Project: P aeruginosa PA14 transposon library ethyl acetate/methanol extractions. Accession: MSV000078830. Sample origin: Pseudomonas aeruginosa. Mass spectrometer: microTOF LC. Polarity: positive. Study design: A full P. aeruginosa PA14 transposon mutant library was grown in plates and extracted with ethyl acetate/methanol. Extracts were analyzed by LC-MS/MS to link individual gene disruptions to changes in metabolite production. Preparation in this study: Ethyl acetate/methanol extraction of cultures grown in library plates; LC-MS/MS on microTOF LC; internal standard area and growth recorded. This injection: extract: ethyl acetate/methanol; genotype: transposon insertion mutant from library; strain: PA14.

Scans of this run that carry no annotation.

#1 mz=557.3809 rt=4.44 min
    {270.187, 100}
    {272.204, 81}
    {286.183, 66}
    {288.198, 65}
    {271.189, 36}
    {289.202, 14}
    {287.191, 10}
    {273.204, 8}
    {185.089, 6}
    {159.074, 5}
    {298.219, 4}
    {160.085, 4}
    {425.774, 4}
    {268.941, 4}
    {214.130, 3}
    {284.201, 3}
    {292.058, 3}
    {184.093, 3}

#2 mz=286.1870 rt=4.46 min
    {286.183, 100}
    {159.070, 66}
    {198.093, 47}
    {184.077, 45}
    {175.064, 31}
    {162.057, 21}
    {172.078, 21}
    {186.083, 15}
    {158.063, 12}
    {183.070, 12}
    {188.073, 11}
    {185.084, 9}
    {176.071, 9}
    {160.075, 8}
    {199.098, 8}
    {212.109, 8}
    {146.061, 6}
    {226.124, 5}

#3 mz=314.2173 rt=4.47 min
    {314.213, 100}
    {159.071, 58}
    {175.063, 31}
    {160.076, 24}
    {184.079, 22}
    {198.090, 21}
    {172.077, 16}
    {268.263, 14}
    {216.105, 13}
    {296.196, 12}
    {188.072, 11}
    {210.101, 8}
    {183.071, 8}
    {186.090, 8}
    {197.079, 7}
    {199.098, 6}
    {174.052, 6}
    {158.062, 6}

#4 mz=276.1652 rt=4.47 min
    {274.183, 100}
    {175.065, 39}
    {273.209, 13}
    {188.072, 10}
    {189.079, 9}
    {147.070, 8}
    {202.087, 5}
    {146.061, 5}
    {176.067, 5}
    {276.168, 3}
    {160.078, 3}
    {161.074, 3}
    {173.079, 2}

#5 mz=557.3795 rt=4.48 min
    {272.203, 100}
    {270.190, 99}
    {286.182, 92}
    {288.195, 47}
    {273.208, 18}
    {271.188, 15}
    {287.186, 15}
    {289.210, 8}
    {298.223, 8}
    {154.157, 6}
    {457.283, 5}
    {159.071, 5}
    {230.251, 5}
    {394.206, 4}
    {284.201, 4}
    {297.014, 4}
    {100.134, 4}
    {185.085, 4}

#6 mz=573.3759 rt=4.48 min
    {286.183, 100}
    {288.197, 54}
    {287.184, 17}
    {289.205, 9}
    {314.217, 8}
    {159.071, 5}
    {272.199, 5}
    {299.222, 4}
    {298.236, 3}
    {220.198, 3}
    {285.208, 3}
    {428.210, 3}
    {212.204, 2}
    {315.223, 2}
    {310.196, 2}
    {291.144, 2}

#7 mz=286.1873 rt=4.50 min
    {286.183, 100}
    {159.069, 59}
    {184.077, 43}
    {198.093, 40}
    {175.064, 37}
    {172.077, 24}
    {186.080, 14}
    {183.070, 13}
    {188.074, 12}
    {162.057, 12}
    {158.062, 12}
    {185.084, 11}
    {199.097, 9}
    {212.109, 9}
    {176.069, 8}
    {146.061, 8}
    {226.127, 7}
    {174.055, 6}

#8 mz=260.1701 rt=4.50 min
    {175.064, 100}
    {146.061, 23}
    {188.074, 20}
    {147.068, 18}
    {258.149, 18}
    {186.057, 17}
    {176.067, 8}
    {174.060, 8}
    {189.078, 6}
    {158.060, 5}
    {187.062, 5}
    {172.076, 4}
    {201.080, 4}
    {202.085, 3}
    {118.067, 3}
    {236.022, 3}
    {200.107, 3}
    {214.084, 3}

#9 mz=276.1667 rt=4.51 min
    {274.184, 100}
    {175.063, 29}
    {188.073, 10}
    {147.071, 9}
    {273.206, 7}
    {176.069, 6}
    {202.086, 5}
    {146.060, 5}
    {276.170, 5}
    {189.078, 4}
    {160.073, 3}
    {161.070, 2}

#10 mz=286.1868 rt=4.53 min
    {286.183, 100}
    {159.069, 73}
    {175.064, 52}
    {198.092, 48}
    {184.077, 38}
    {284.202, 33}
    {172.078, 27}
    {162.057, 18}
    {188.073, 16}
    {158.061, 14}
    {186.070, 12}
    {146.062, 11}
    {183.070, 10}
    {185.083, 10}
    {202.087, 7}
    {160.074, 6}
    {174.060, 6}
    {212.106, 5}

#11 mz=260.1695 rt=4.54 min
    {260.167, 100}
    {175.064, 41}
    {188.072, 8}
    {258.152, 7}
    {147.069, 7}
    {186.058, 7}
    {146.058, 7}
    {176.070, 6}
    {189.079, 4}
    {162.051, 4}
    {202.083, 2}
    {174.056, 2}
    {104.049, 2}
    {156.087, 2}
    {161.048, 2}
    {216.985, 2}
    {130.069, 1}
    {133.052, 1}

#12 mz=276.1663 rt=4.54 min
    {274.193, 100}
    {273.207, 88}
    {175.063, 66}
    {160.076, 22}
    {188.074, 22}
    {173.080, 20}
    {147.071, 17}
    {159.067, 14}
    {176.070, 13}
    {172.079, 12}
    {161.074, 11}
    {276.168, 10}
    {174.081, 9}
    {189.082, 8}
    {146.071, 5}
    {202.090, 4}
    {119.070, 4}
    {199.089, 4}

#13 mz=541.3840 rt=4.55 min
    {270.188, 100}
    {272.204, 87}
    {271.193, 15}
    {273.207, 13}
    {185.082, 3}
    {274.204, 2}

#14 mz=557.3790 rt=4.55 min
    {270.186, 100}
    {272.203, 73}
    {286.182, 40}
    {288.194, 30}
    {271.189, 17}
    {273.209, 11}
    {284.201, 7}
    {289.212, 5}
    {285.212, 3}
    {287.182, 3}
    {186.097, 3}
    {185.085, 3}
    {272.061, 3}
    {383.091, 3}
    {504.128, 3}
    {212.102, 2}
    {209.059, 2}
    {243.274, 2}

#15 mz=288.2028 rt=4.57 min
    {288.200, 100}
    {159.069, 31}
    {175.065, 14}
    {286.184, 14}
    {186.090, 11}
    {172.077, 10}
    {162.057, 7}
    {188.072, 5}
    {198.093, 4}
    {160.072, 4}
    {176.070, 3}
    {158.062, 3}
    {146.061, 3}
    {184.076, 3}
    {173.080, 2}
    {270.189, 2}
    {130.068, 2}
    {200.100, 2}

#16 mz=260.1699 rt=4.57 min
    {260.167, 100}
    {175.065, 43}
    {186.058, 11}
    {258.151, 7}
    {188.073, 7}
    {176.065, 4}
    {147.066, 4}
    {133.052, 3}
    {201.082, 2}
    {104.049, 2}
    {212.046, 2}
    {117.059, 1}
    {187.062, 1}
    {242.158, 1}
    {196.079, 1}
    {159.067, 1}
    {202.093, 1}
    {162.051, 1}

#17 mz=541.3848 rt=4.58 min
    {272.203, 100}
    {270.188, 68}
    {273.207, 14}
    {271.189, 11}
    {159.071, 2}

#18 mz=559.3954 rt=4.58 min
    {272.203, 100}
    {288.197, 67}
    {270.186, 37}
    {273.207, 16}
    {289.197, 11}
    {271.191, 9}
    {159.069, 3}
    {286.192, 3}
    {290.210, 2}

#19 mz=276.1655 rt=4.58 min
    {273.206, 100}
    {274.200, 83}
    {175.065, 56}
    {160.072, 44}
    {188.075, 24}
    {173.081, 17}
    {159.071, 13}
    {146.064, 11}
    {172.080, 10}
    {202.086, 9}
    {147.065, 9}
    {176.068, 8}
    {276.169, 8}
    {161.075, 6}
    {174.069, 4}
    {258.156, 4}
    {97.083, 3}
    {182.058, 3}

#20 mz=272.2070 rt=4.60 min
    {272.204, 100}
    {159.070, 33}
    {172.078, 15}
    {270.186, 9}
    {184.077, 9}
    {185.083, 6}
    {160.074, 4}
    {173.083, 4}
    {186.090, 4}
    {158.062, 1}
    {175.064, 1}
    {168.084, 1}

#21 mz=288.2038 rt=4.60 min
    {288.199, 100}
    {159.070, 37}
    {175.064, 14}
    {162.057, 10}
    {172.077, 10}
    {186.090, 9}
    {286.185, 6}
    {158.061, 3}
    {188.073, 3}
    {160.073, 3}
    {176.070, 3}
    {146.061, 2}
    {173.083, 2}
    {187.094, 2}
    {200.105, 2}
    {163.059, 2}
    {270.190, 1}
    {214.124, 1}

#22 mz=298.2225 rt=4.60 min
    {298.220, 100}
    {159.070, 42}
    {172.078, 36}
    {173.083, 10}
    {296.201, 7}
    {198.093, 6}
    {160.074, 6}
    {184.078, 4}
    {199.098, 4}
    {145.054, 3}
    {158.062, 3}
    {186.091, 3}
    {212.110, 3}
    {196.076, 2}
    {197.078, 2}
    {175.065, 1}
    {210.092, 1}
    {162.054, 1}

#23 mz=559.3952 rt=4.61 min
    {272.203, 100}
    {288.198, 62}
    {270.187, 32}
    {273.205, 12}
    {271.193, 11}
    {289.197, 7}
    {287.204, 6}
    {286.186, 5}
    {274.184, 4}
    {291.068, 4}
    {172.078, 3}
    {198.092, 3}
    {220.984, 3}
    {420.190, 3}
    {527.315, 3}
    {298.225, 3}
    {358.136, 2}
    {162.059, 2}

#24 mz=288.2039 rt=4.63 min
    {159.069, 100}
    {175.064, 53}
    {286.185, 23}
    {186.089, 21}
    {172.077, 18}
    {162.056, 18}
    {188.072, 13}
    {158.061, 11}
    {147.069, 10}
    {176.069, 9}
    {160.073, 9}
    {270.185, 6}
    {146.061, 5}
    {173.082, 4}
    {174.057, 4}
    {187.093, 4}
    {130.066, 4}
    {214.124, 3}

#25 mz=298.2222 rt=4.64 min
    {298.219, 100}
    {159.069, 40}
    {172.079, 32}
    {173.083, 8}
    {296.201, 7}
    {160.073, 6}
    {184.079, 4}
    {185.086, 3}
    {210.090, 3}
    {198.094, 3}
    {186.089, 2}
    {158.061, 2}
    {197.081, 2}
    {175.064, 2}
    {202.090, 1}
    {196.078, 1}
    {199.101, 1}
    {177.045, 1}

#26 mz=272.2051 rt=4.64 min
    {272.202, 100}
    {270.187, 36}
    {159.069, 35}
    {184.077, 33}
    {172.077, 31}
    {185.083, 15}
    {175.065, 11}
    {186.060, 9}
    {173.083, 6}
    {188.075, 5}
    {160.072, 5}
    {147.069, 4}
    {130.065, 4}
    {146.063, 4}
    {168.080, 4}
    {174.059, 3}
    {187.064, 2}
    {200.065, 2}

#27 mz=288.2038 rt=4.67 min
    {288.200, 100}
    {159.070, 30}
    {175.064, 22}
    {172.078, 9}
    {286.184, 7}
    {186.086, 7}
    {162.057, 7}
    {188.073, 6}
    {176.069, 4}
    {147.070, 4}
    {146.059, 3}
    {158.061, 3}
    {160.074, 3}
    {270.189, 2}
    {173.083, 2}
    {189.079, 2}
    {202.087, 1}
    {214.124, 1}

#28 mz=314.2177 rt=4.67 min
    {314.214, 100}
    {159.069, 44}
    {172.077, 33}
    {184.077, 18}
    {160.076, 17}
    {175.064, 13}
    {188.073, 12}
    {162.057, 12}
    {158.061, 10}
    {296.199, 9}
    {146.061, 8}
    {173.081, 7}
    {268.266, 6}
    {212.109, 6}
    {198.096, 6}
    {185.082, 6}
    {312.202, 5}
    {174.052, 5}

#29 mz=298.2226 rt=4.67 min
    {298.219, 100}
    {159.069, 38}
    {172.078, 37}
    {296.202, 10}
    {184.077, 9}
    {173.085, 8}
    {160.076, 7}
    {186.091, 5}
    {198.092, 5}
    {212.111, 4}
    {199.100, 4}
    {185.084, 3}
    {158.058, 2}
    {145.052, 2}
    {210.092, 2}
    {183.069, 2}
    {196.075, 2}
    {175.064, 1}

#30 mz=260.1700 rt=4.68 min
    {260.168, 100}
    {175.064, 41}
    {188.072, 14}
    {258.284, 8}
    {186.063, 7}
    {176.067, 6}
    {147.068, 5}
    {258.150, 5}
    {148.070, 4}
    {174.058, 3}
    {189.078, 3}
    {159.064, 2}
    {105.059, 2}
    {133.058, 2}
    {120.056, 2}
    {103.057, 2}
    {200.124, 2}
    {201.082, 2}

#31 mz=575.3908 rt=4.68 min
    {288.198, 100}
    {289.200, 19}
    {286.183, 14}
    {314.209, 4}
    {159.075, 2}
    {287.183, 2}

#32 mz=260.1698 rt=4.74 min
    {175.063, 100}
    {176.070, 23}
    {147.068, 16}
    {186.059, 15}
    {258.149, 14}
    {146.063, 10}
    {188.073, 10}
    {159.065, 7}
    {241.280, 6}
    {258.277, 6}
    {132.039, 5}
    {161.059, 4}
    {177.062, 4}
    {104.049, 4}
    {213.208, 4}
    {191.095, 4}
    {216.923, 4}
    {189.076, 4}

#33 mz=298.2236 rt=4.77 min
    {298.220, 100}
    {159.070, 43}
    {172.078, 41}
    {173.084, 11}
    {296.203, 6}
    {160.074, 5}
    {184.077, 4}
    {198.093, 3}
    {186.093, 3}
    {210.094, 2}
    {158.062, 2}
    {185.084, 2}
    {145.054, 2}
    {200.106, 2}
    {199.101, 1}
    {183.070, 1}

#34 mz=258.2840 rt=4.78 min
    {175.065, 100}
    {186.058, 36}
    {147.071, 30}
    {188.073, 27}
    {202.084, 12}
    {176.065, 11}
    {256.303, 11}
    {187.057, 10}
    {91.051, 9}
    {240.272, 8}
    {172.072, 7}
    {200.071, 6}
    {185.107, 6}
    {189.086, 6}
    {234.946, 6}
    {159.071, 6}
    {242.153, 5}
    {252.943, 5}

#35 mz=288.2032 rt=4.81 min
    {288.201, 100}
    {175.065, 43}
    {188.073, 9}
    {286.185, 8}
    {186.057, 8}
    {176.070, 6}
    {147.069, 5}
    {146.061, 4}
    {202.088, 2}
    {189.078, 2}
    {174.058, 1}
    {159.068, 1}

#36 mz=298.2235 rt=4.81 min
    {298.220, 100}
    {172.077, 45}
    {159.070, 39}
    {173.083, 9}
    {160.073, 7}
    {184.078, 7}
    {296.202, 6}
    {198.095, 4}
    {158.063, 3}
    {186.092, 3}
    {185.086, 2}
    {145.053, 2}
    {183.072, 2}
    {210.093, 2}
    {146.060, 2}
    {175.064, 2}
    {196.080, 1}
    {199.100, 1}

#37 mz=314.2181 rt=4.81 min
    {314.214, 100}
    {159.069, 53}
    {172.077, 35}
    {184.076, 20}
    {158.060, 17}
    {175.064, 16}
    {198.094, 12}
    {160.075, 10}
    {188.072, 9}
    {296.204, 9}
    {162.056, 8}
    {176.073, 7}
    {174.061, 7}
    {212.108, 6}
    {210.094, 6}
    {202.088, 5}
    {146.062, 5}
    {216.101, 4}

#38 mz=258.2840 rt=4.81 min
    {175.065, 100}
    {256.301, 72}
    {240.268, 45}
    {176.067, 34}
    {186.059, 31}
    {147.068, 28}
    {188.071, 25}
    {189.072, 22}
    {198.092, 19}
    {201.087, 14}
    {200.143, 13}
    {159.063, 13}
    {252.943, 13}
    {258.284, 13}
    {216.103, 12}
    {174.052, 11}
    {185.211, 11}
    {162.051, 11}

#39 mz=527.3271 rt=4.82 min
    {527.321, 100}
    {381.263, 76}
    {211.131, 59}
    {357.193, 58}
    {298.216, 25}
    {288.200, 15}
    {358.188, 11}
    {239.094, 11}
    {509.308, 10}
    {187.059, 10}
    {314.217, 10}
    {525.267, 9}
    {272.192, 9}
    {254.161, 9}
    {260.212, 9}
    {329.123, 8}
    {419.159, 8}
    {243.155, 8}

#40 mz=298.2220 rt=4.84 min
    {298.220, 100}
    {159.069, 36}
    {172.078, 29}
    {296.205, 20}
    {184.076, 18}
    {185.085, 10}
    {198.093, 6}
    {173.083, 6}
    {210.094, 6}
    {196.077, 5}
    {160.076, 5}
    {183.075, 4}
    {169.087, 3}
    {186.086, 2}
    {147.071, 2}
    {168.087, 2}
    {188.076, 2}
    {146.062, 2}

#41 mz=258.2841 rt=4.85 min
    {256.302, 100}
    {175.063, 85}
    {186.055, 63}
    {188.072, 37}
    {258.281, 31}
    {146.062, 30}
    {187.061, 24}
    {198.092, 19}
    {159.069, 18}
    {200.079, 12}
    {189.052, 11}
    {104.049, 11}
    {149.080, 11}
    {176.070, 11}
    {153.075, 10}
    {241.261, 9}
    {130.062, 8}
    {147.071, 8}

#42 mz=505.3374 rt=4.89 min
    {153.130, 100}
    {503.358, 37}
    {135.120, 37}
    {171.138, 8}
    {111.119, 8}
    {112.085, 6}
    {419.224, 6}
    {109.100, 6}
    {83.095, 5}
    {107.088, 5}
    {83.049, 5}
    {97.071, 5}
    {85.029, 5}
    {95.087, 5}
    {505.332, 5}
    {338.099, 5}
    {460.233, 4}
    {136.121, 4}

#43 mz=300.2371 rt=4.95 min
    {300.235, 100}
    {298.219, 75}
    {159.070, 34}
    {184.077, 25}
    {172.077, 20}
    {185.083, 18}
    {186.089, 6}
    {160.072, 6}
    {198.092, 3}
    {168.081, 2}
    {187.088, 2}
    {188.077, 2}
    {173.086, 2}
    {130.069, 2}
    {175.066, 2}

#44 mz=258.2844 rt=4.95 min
    {175.062, 100}
    {256.303, 53}
    {186.054, 32}
    {258.281, 29}
    {147.068, 29}
    {188.072, 16}
    {159.068, 9}
    {189.078, 9}
    {185.081, 8}
    {172.076, 8}
    {114.132, 7}
    {144.079, 7}
    {162.062, 7}
    {130.069, 6}
    {184.206, 6}
    {200.105, 6}
    {146.060, 5}
    {187.098, 5}

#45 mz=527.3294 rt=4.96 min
    {381.262, 100}
    {357.190, 95}
    {211.132, 56}
    {382.265, 38}
    {286.173, 20}
    {212.130, 15}
    {221.126, 15}
    {358.191, 15}
    {398.958, 14}
    {439.228, 14}
    {293.191, 13}
    {451.292, 12}
    {271.193, 11}
    {133.089, 11}
    {296.125, 10}
    {300.230, 10}
    {166.142, 10}
    {290.166, 10}

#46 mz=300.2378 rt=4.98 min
    {300.234, 100}
    {298.218, 63}
    {159.069, 26}
    {184.078, 24}
    {185.083, 15}
    {172.077, 14}
    {186.088, 7}
    {160.075, 4}
    {173.082, 4}
    {187.096, 2}
    {198.093, 2}
    {169.086, 2}

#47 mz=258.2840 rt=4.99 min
    {175.063, 100}
    {186.056, 51}
    {258.283, 43}
    {188.073, 34}
    {256.299, 31}
    {202.086, 29}
    {147.063, 22}
    {158.067, 18}
    {240.265, 15}
    {200.070, 14}
    {216.918, 12}
    {159.084, 11}
    {176.070, 11}
    {130.069, 10}
    {198.918, 9}
    {174.063, 8}
    {230.115, 8}
    {146.060, 8}

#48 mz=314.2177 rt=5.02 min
    {314.213, 100}
    {175.064, 48}
    {159.070, 24}
    {188.072, 24}
    {146.062, 13}
    {312.227, 13}
    {174.057, 12}
    {189.080, 10}
    {172.079, 10}
    {186.089, 10}
    {198.094, 10}
    {184.075, 8}
    {176.069, 8}
    {160.073, 7}
    {162.059, 6}
    {202.087, 5}
    {147.067, 4}
    {158.059, 3}

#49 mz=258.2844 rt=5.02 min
    {175.064, 100}
    {186.055, 31}
    {256.303, 25}
    {258.284, 21}
    {147.074, 15}
    {146.072, 13}
    {188.071, 13}
    {198.089, 12}
    {189.091, 9}
    {130.062, 8}
    {148.069, 8}
    {176.073, 8}
    {172.080, 8}
    {134.065, 7}
    {159.071, 7}
    {173.081, 7}
    {240.261, 7}
    {185.089, 7}

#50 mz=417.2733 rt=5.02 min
    {415.303, 100}
    {289.013, 51}
    {307.022, 34}
    {320.986, 18}
    {202.984, 14}
    {249.960, 14}
    {165.092, 13}
    {318.172, 12}
    {155.959, 12}
    {268.972, 12}
    {191.968, 12}
    {158.059, 11}
    {263.978, 10}
    {301.014, 10}
    {356.172, 10}
    {392.744, 10}
    {171.141, 10}
    {219.952, 9}

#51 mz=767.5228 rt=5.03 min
    {767.515, 100}
    {260.170, 11}
    {258.149, 8}
    {286.195, 6}
    {459.330, 5}
    {135.126, 5}
    {366.080, 5}
    {212.111, 5}
    {371.318, 5}
    {259.287, 4}
    {446.148, 4}
    {527.329, 4}

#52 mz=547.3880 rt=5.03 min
    {547.380, 100}
    {286.187, 11}
    {389.228, 7}
    {379.175, 7}
    {161.030, 7}
    {302.243, 6}
    {244.170, 6}
    {228.108, 5}
    {233.103, 5}
    {258.286, 5}
    {302.155, 5}
    {335.221, 5}
    {402.186, 5}
    {446.296, 5}
    {184.076, 5}
    {300.241, 5}

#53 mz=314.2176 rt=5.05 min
    {314.213, 100}
    {175.064, 49}
    {159.070, 31}
    {312.232, 26}
    {188.074, 21}
    {172.077, 17}
    {146.063, 13}
    {176.070, 10}
    {174.055, 9}
    {198.092, 8}
    {184.073, 7}
    {147.068, 7}
    {202.088, 6}
    {158.061, 5}
    {160.073, 5}
    {186.069, 4}
    {189.077, 4}
    {162.059, 4}

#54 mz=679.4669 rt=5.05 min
    {679.460, 100}
    {153.125, 11}
    {179.146, 10}
    {171.138, 9}
    {135.117, 7}
    {137.133, 7}
    {171.069, 5}
    {189.152, 4}
    {181.168, 4}
    {199.174, 4}
    {293.130, 4}
    {163.152, 4}
    {294.110, 3}
    {180.145, 3}
    {97.058, 3}
    {201.072, 3}
    {98.103, 3}
    {351.293, 3}

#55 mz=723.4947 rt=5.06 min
    {723.489, 100}
    {325.237, 11}
    {89.055, 8}
    {531.333, 7}
    {353.219, 7}
    {202.113, 6}
    {579.542, 6}
    {585.249, 6}
    {615.388, 5}
    {455.418, 5}
    {205.087, 5}
    {312.231, 5}
    {324.227, 5}
    {525.253, 5}
    {421.235, 4}

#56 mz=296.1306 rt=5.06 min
    {184.078, 100}
    {185.086, 64}
    {172.076, 52}
    {159.070, 49}
    {186.094, 25}
    {160.071, 9}
    {198.089, 9}
    {168.080, 9}
    {146.060, 8}
    {212.108, 5}
    {175.057, 5}
    {173.085, 4}
    {226.120, 4}
    {170.092, 4}
    {174.089, 4}
    {165.043, 4}
    {179.112, 4}
    {199.098, 4}

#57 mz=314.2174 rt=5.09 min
    {314.213, 100}
    {175.064, 39}
    {312.229, 31}
    {159.070, 28}
    {188.073, 15}
    {172.077, 11}
    {198.094, 10}
    {146.060, 10}
    {176.068, 9}
    {184.078, 8}
    {174.058, 7}
    {147.071, 5}
    {189.074, 5}
    {162.062, 4}
    {158.063, 4}
    {202.088, 3}
    {160.072, 3}
    {245.106, 3}

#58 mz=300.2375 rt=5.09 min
    {300.234, 100}
    {298.219, 79}
    {159.069, 28}
    {184.077, 28}
    {185.084, 19}
    {172.076, 14}
    {186.090, 7}
    {173.082, 5}
    {168.085, 5}
    {160.076, 3}
    {198.091, 3}
    {199.095, 2}

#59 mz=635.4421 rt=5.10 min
    {635.434, 100}
    {633.340, 19}
    {505.259, 8}
    {133.104, 7}
    {260.140, 7}
    {298.224, 7}
    {305.121, 7}
    {247.217, 6}
    {631.734, 6}
    {322.222, 6}
    {324.233, 6}
    {381.272, 6}
    {304.186, 5}
    {481.140, 5}
    {178.115, 5}
    {189.152, 5}
    {315.212, 5}
    {576.371, 5}

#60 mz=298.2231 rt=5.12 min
    {298.220, 100}
    {184.078, 42}
    {159.070, 28}
    {185.084, 20}
    {172.078, 17}
    {186.093, 8}
    {168.081, 6}
    {160.076, 4}
    {198.093, 3}
    {173.084, 3}
    {187.089, 1}
    {158.059, 1}
    {200.106, 1}
    {146.060, 1}
    {199.096, 1}
    {214.120, 1}

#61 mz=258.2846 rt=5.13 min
    {175.064, 100}
    {256.304, 53}
    {147.070, 43}
    {188.075, 24}
    {186.058, 21}
    {176.071, 21}
    {258.285, 19}
    {189.079, 18}
    {146.062, 13}
    {252.950, 10}
    {145.014, 7}
    {158.060, 7}
    {199.017, 7}
    {130.069, 6}
    {197.088, 5}
    {191.051, 5}
    {201.082, 5}
    {229.082, 5}

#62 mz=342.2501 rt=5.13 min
    {342.247, 100}
    {159.070, 30}
    {172.078, 27}
    {296.294, 16}
    {340.226, 13}
    {184.074, 11}
    {200.109, 10}
    {244.140, 9}
    {324.235, 9}
    {160.072, 8}
    {230.123, 8}
    {198.089, 8}
    {188.076, 8}
    {186.092, 7}
    {187.098, 7}
    {320.222, 7}
    {185.081, 7}
    {224.103, 6}

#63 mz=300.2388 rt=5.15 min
    {300.235, 100}
    {298.219, 47}
    {159.069, 29}
    {184.077, 21}
    {172.078, 19}
    {185.084, 11}
    {186.090, 5}
    {160.074, 5}
    {173.082, 4}
    {168.084, 3}
    {198.094, 2}
    {199.101, 1}

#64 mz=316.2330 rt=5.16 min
    {316.229, 100}
    {314.213, 45}
    {159.069, 37}
    {175.066, 20}
    {146.061, 9}
    {162.055, 9}
    {186.089, 9}
    {188.072, 7}
    {298.223, 6}
    {172.079, 5}
    {184.077, 5}
    {160.073, 5}
    {198.093, 5}
    {147.067, 4}
    {176.067, 4}
    {158.059, 4}
    {144.041, 3}
    {189.074, 3}

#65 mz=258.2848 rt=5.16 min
    {175.061, 100}
    {186.055, 32}
    {256.300, 29}
    {159.073, 22}
    {240.270, 19}
    {146.058, 16}
    {187.071, 14}
    {133.052, 12}
    {258.281, 11}
    {162.059, 10}
    {163.075, 10}
    {241.280, 10}
    {161.054, 9}
    {242.152, 9}
    {147.067, 8}
    {188.093, 8}
    {202.091, 8}

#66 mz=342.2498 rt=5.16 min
    {342.245, 100}
    {296.296, 30}
    {324.235, 22}
    {172.075, 21}
    {158.061, 17}
    {159.069, 17}
    {340.228, 10}
    {162.059, 10}
    {186.101, 10}
    {258.151, 10}
    {228.137, 9}
    {177.078, 8}
    {198.088, 8}
    {226.120, 8}
    {173.081, 8}
    {160.074, 8}
    {243.164, 7}
    {252.131, 7}

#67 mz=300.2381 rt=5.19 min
    {300.234, 100}
    {172.077, 22}
    {298.217, 21}
    {159.071, 21}
    {184.077, 11}
    {186.092, 7}
    {185.081, 4}
    {173.088, 4}
    {160.073, 3}
    {175.059, 2}
    {228.146, 2}
    {198.094, 2}
    {158.059, 2}
    {188.067, 2}
    {130.069, 1}
    {286.184, 1}
    {200.106, 1}
    {168.086, 1}

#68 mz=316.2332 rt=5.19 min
    {314.213, 100}
    {159.069, 59}
    {175.064, 28}
    {172.079, 20}
    {186.087, 19}
    {162.058, 18}
    {298.223, 12}
    {146.062, 12}
    {188.069, 12}
    {158.063, 10}
    {176.067, 9}
    {160.072, 7}
    {184.076, 6}
    {174.063, 6}
    {147.069, 6}
    {189.077, 5}
    {200.107, 5}
    {198.086, 4}

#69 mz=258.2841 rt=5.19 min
    {175.064, 100}
    {256.299, 20}
    {188.068, 19}
    {258.287, 16}
    {172.076, 8}
    {147.071, 8}
    {176.065, 8}
    {189.082, 8}
    {146.063, 7}
    {118.067, 7}
    {159.071, 7}
    {186.067, 7}
    {187.056, 6}
    {178.081, 6}
    {240.266, 6}
    {130.065, 5}
    {162.065, 5}
    {190.091, 4}

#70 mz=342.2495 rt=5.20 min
    {159.070, 100}
    {172.080, 100}
    {175.064, 66}
    {158.059, 59}
    {324.228, 45}
    {340.221, 39}
    {162.057, 38}
    {296.297, 35}
    {130.062, 34}
    {176.076, 32}
    {156.086, 25}
    {183.074, 24}
    {186.089, 24}
    {215.251, 21}
    {239.136, 21}
    {198.088, 19}
    {214.118, 19}
    {242.112, 17}

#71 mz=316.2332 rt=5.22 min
    {316.229, 100}
    {159.070, 33}
    {314.213, 29}
    {175.064, 12}
    {186.095, 9}
    {162.057, 6}
    {172.078, 6}
    {188.074, 5}
    {174.056, 4}
    {146.059, 4}
    {173.088, 3}
    {189.080, 3}
    {147.065, 3}
    {160.068, 2}
    {228.138, 2}
    {299.232, 2}
    {130.064, 2}
    {170.100, 2}

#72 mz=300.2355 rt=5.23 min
    {300.232, 100}
    {159.073, 49}
    {298.213, 40}
    {172.075, 30}
    {184.077, 22}
    {185.084, 19}
    {186.066, 9}
    {251.071, 8}
    {245.107, 7}
    {130.062, 7}
    {223.121, 7}
    {228.138, 7}
    {276.160, 7}
    {175.057, 6}
    {184.163, 6}
    {160.073, 6}
    {202.113, 6}
    {298.343, 6}

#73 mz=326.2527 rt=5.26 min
    {326.251, 100}
    {324.234, 55}
    {172.078, 35}
    {198.094, 26}
    {184.077, 25}
    {159.070, 17}
    {173.084, 8}
    {185.083, 7}
    {190.028, 7}
    {199.095, 6}
    {186.092, 6}
    {160.077, 5}
    {225.125, 5}
    {212.106, 5}
    {170.064, 4}
    {161.079, 3}
    {200.104, 3}
    {168.077, 3}

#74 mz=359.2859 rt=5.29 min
    {153.130, 100}
    {135.118, 40}
    {171.136, 26}
    {111.119, 22}
    {107.088, 14}
    {97.066, 13}
    {95.090, 13}
    {154.142, 13}
    {109.103, 12}
    {83.089, 11}
    {93.069, 9}
    {172.135, 8}
    {155.140, 8}
    {221.145, 7}
    {298.290, 7}
    {73.031, 6}
    {282.284, 6}
    {94.074, 6}
